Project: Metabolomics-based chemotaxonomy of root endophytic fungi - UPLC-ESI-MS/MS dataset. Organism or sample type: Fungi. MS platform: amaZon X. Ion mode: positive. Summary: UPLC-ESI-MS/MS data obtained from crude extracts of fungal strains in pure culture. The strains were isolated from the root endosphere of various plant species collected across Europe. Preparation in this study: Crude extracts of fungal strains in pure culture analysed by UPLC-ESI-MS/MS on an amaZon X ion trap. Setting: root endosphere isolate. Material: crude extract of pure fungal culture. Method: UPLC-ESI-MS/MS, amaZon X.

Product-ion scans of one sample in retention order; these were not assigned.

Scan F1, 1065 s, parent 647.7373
DOMINANT: 591.310, 441.266 | MAJOR: 592.381, 442.251, 385.223 | MINOR: 479.197, 423.161, 403.209, 386.236, 347.148, 329.142, 291.041, 235.023 | TRACE: 629.321, 593.304, 443.296, 348.103, 273.050

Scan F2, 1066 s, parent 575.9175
DOMINANT: 553.711, 531.214, 529.259, 435.804 | MAJOR: 572.303, 566.322, 559.246, 533.772, 533.211, 501.405, 477.092, 461.241, 459.148, 340.211, 326.234, 319.053, 314.116, 295.251

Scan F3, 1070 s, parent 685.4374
DOMINANT: 637.405, 428.999 | MAJOR: 639.223, 638.365, 430.041, 301.177 | MINOR: 674.622, 672.929, 663.117, 642.451, 640.225, 639.412, 638.007, 359.202, 358.214, 357.257, 303.161, 302.136

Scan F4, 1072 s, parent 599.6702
DOMINANT: 580.405 | MAJOR: 590.838, 590.528, 587.397, 585.334, 581.447, 570.320, 555.057, 554.840, 394.224, 263.060, 175.146 | MINOR: 581.266, 579.708, 553.189, 552.262, 475.428, 342.277

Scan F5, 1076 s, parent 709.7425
DOMINANT: 693.288 | MAJOR: 695.269, 694.259 | MINOR: 663.515, 655.193, 653.254, 571.204 | TRACE: 696.849, 664.400, 664.218, 654.204, 637.198, 631.388, 573.208, 521.160, 489.131, 488.172, 487.091

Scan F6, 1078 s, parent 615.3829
DOMINANT: 598.441, 597.341 | MAJOR: 596.437, 555.362, 541.443, 541.221, 517.135, 490.324, 374.206, 189.022 | MINOR: 581.584, 516.190, 508.179, 471.273, 415.224, 339.172, 335.101, 325.269

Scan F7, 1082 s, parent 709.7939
DOMINANT: 693.242 | MAJOR: 695.268, 694.269, 653.207 | MINOR: 674.611, 664.425, 663.260, 655.253, 654.286, 639.164, 571.140, 454.430, 447.051, 441.235 | TRACE: 678.408, 521.137, 497.844, 448.021

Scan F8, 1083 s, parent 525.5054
DOMINANT: 509.210, 477.386, 446.109, 445.237, 327.134 | MAJOR: 490.762, 483.517, 480.116, 466.461, 462.712, 435.992, 357.178, 300.783, 273.147, 245.178, 233.025 | MINOR: 353.992, 344.146

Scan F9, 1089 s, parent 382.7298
DOMINANT: 284.043 | MAJOR: 326.675, 325.872, 324.741, 302.966, 282.962 | MINOR: 373.117, 371.334, 360.767, 327.144, 325.309, 321.345, 309.898, 302.322, 301.858, 300.047, 299.807, 155.053

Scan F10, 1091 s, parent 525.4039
DOMINANT: 445.271 | MAJOR: 514.209, 507.180, 506.342, 504.973, 504.126, 502.550, 484.397, 483.303, 465.226, 452.678, 446.179, 398.272, 337.650, 270.236, 251.022 | MINOR: 467.116, 463.022

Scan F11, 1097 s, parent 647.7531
DOMINANT: 591.324, 441.243 | MAJOR: 592.334, 385.268 | MINOR: 638.746, 603.327, 600.609, 593.186, 548.178, 535.574, 513.460, 481.167, 460.366, 457.022, 442.371, 347.018, 329.085, 234.892

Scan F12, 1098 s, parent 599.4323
DOMINANT: 577.491, 576.305, 567.710, 563.527, 553.243, 540.527, 539.209, 527.681, 525.109, 519.521, 507.928, 471.691, 391.367, 367.337, 341.116, 274.335, 263.047, 215.053

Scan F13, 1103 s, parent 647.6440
DOMINANT: 441.290 | MAJOR: 442.260 | MINOR: 645.078, 618.179, 604.246, 593.343, 591.349, 591.180, 570.241, 566.150, 536.897, 532.210, 385.181, 367.139, 352.084, 329.080, 291.128, 235.017

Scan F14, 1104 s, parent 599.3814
DOMINANT: 581.111, 580.303, 555.151, 524.897, 519.914, 518.208, 466.334 | MAJOR: 569.647, 559.303, 554.011, 552.791, 549.897, 519.020, 501.399, 447.084, 442.959, 431.116, 397.772

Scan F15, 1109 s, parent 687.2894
DOMINANT: 685.363, 670.159, 669.474, 668.326, 665.897, 641.680, 623.710 | MAJOR: 677.148, 669.780, 652.554, 640.240, 606.278, 597.339, 588.863, 432.303, 389.960, 348.991, 343.959

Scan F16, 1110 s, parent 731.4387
DOMINANT: 715.898, 591.446 | MAJOR: 729.804, 729.321, 714.897, 695.241, 685.459, 683.546, 673.336, 650.406, 649.273, 630.810, 630.492, 558.743, 463.303 | MINOR: 687.399, 661.970, 588.616

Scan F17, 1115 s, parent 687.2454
DOMINANT: 685.438, 685.265, 678.455, 653.805, 653.105, 643.347, 643.100, 637.397, 634.274, 619.558, 609.729, 607.242, 605.418, 601.053, 455.206, 285.022, 264.178, 197.053

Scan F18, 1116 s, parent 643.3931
DOMINANT: 630.054, 620.075, 599.214, 598.172, 596.201, 584.772, 576.234, 575.584, 550.984, 545.492, 511.222, 481.148, 472.091 | MAJOR: 627.323, 582.991, 551.834, 542.637, 406.459

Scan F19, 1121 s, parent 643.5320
DOMINANT: 636.553, 633.491, 626.621, 620.300, 614.432, 596.709, 576.709, 542.631, 523.959, 518.147, 423.209 | MAJOR: 629.882, 606.916, 568.931, 562.865, 525.710, 472.262, 404.054

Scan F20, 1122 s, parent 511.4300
DOMINANT: 501.211, 498.460, 497.784, 494.748, 492.054, 490.764, 488.116, 468.898, 464.013, 449.147, 431.366, 421.959, 397.897, 338.147, 211.084 | MAJOR: 494.212, 458.866, 453.058

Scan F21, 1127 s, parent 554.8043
DOMINANT: 545.225, 538.091, 535.679, 525.398, 507.898, 495.832, 326.288, 326.125, 244.001 | MAJOR: 532.309, 531.186, 530.929, 511.398, 503.616, 495.310, 495.042, 456.274, 229.081

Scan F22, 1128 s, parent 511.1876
DOMINANT: 489.978, 474.553, 467.135, 456.431, 428.678, 423.200, 422.186, 421.107, 377.400, 235.991 | MAJOR: 494.897, 492.681, 489.180, 464.897, 464.161, 453.005, 434.209, 430.335

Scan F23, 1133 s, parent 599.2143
DOMINANT: 585.344, 580.320, 560.931, 555.231, 547.088, 535.272, 527.176, 500.929, 492.165, 466.241, 424.303 | MAJOR: 582.366, 550.823, 512.397, 499.148, 473.209, 371.053, 247.959

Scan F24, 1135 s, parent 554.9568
DOMINANT: 553.215, 536.963, 520.211, 508.127, 498.897, 494.304, 484.116, 444.178, 436.148, 357.803, 336.053, 327.146, 326.250, 244.106 | MAJOR: 532.490, 494.935, 455.230, 397.117

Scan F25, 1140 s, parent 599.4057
DOMINANT: 583.179, 581.055, 571.883, 562.059, 555.265, 554.088, 540.491, 531.651, 525.429, 522.960, 493.022, 435.991, 337.866 | MAJOR: 596.647, 516.965, 514.022, 430.303, 357.840

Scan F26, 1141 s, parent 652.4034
DOMINANT: 441.149, 440.310, 244.071 | MAJOR: 647.709, 636.649, 607.320, 584.656, 547.302, 511.992, 440.022, 410.178, 409.180, 371.178, 343.397, 276.053 | MINOR: 591.897, 353.035, 239.147

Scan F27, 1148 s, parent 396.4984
DOMINANT: 380.352, 379.317, 378.316, 377.186, 313.209 | MAJOR: 380.084, 376.290, 364.432, 363.221, 337.301, 325.116, 225.084, 215.053, 188.178, 161.053, 158.053, 146.022, 145.115

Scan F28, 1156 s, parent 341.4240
DOMINANT: 286.147, 282.125 | MAJOR: 305.807, 285.240, 271.209, 259.270, 169.146, 118.116 | MINOR: 325.207, 313.866, 247.197 | TRACE: 266.291
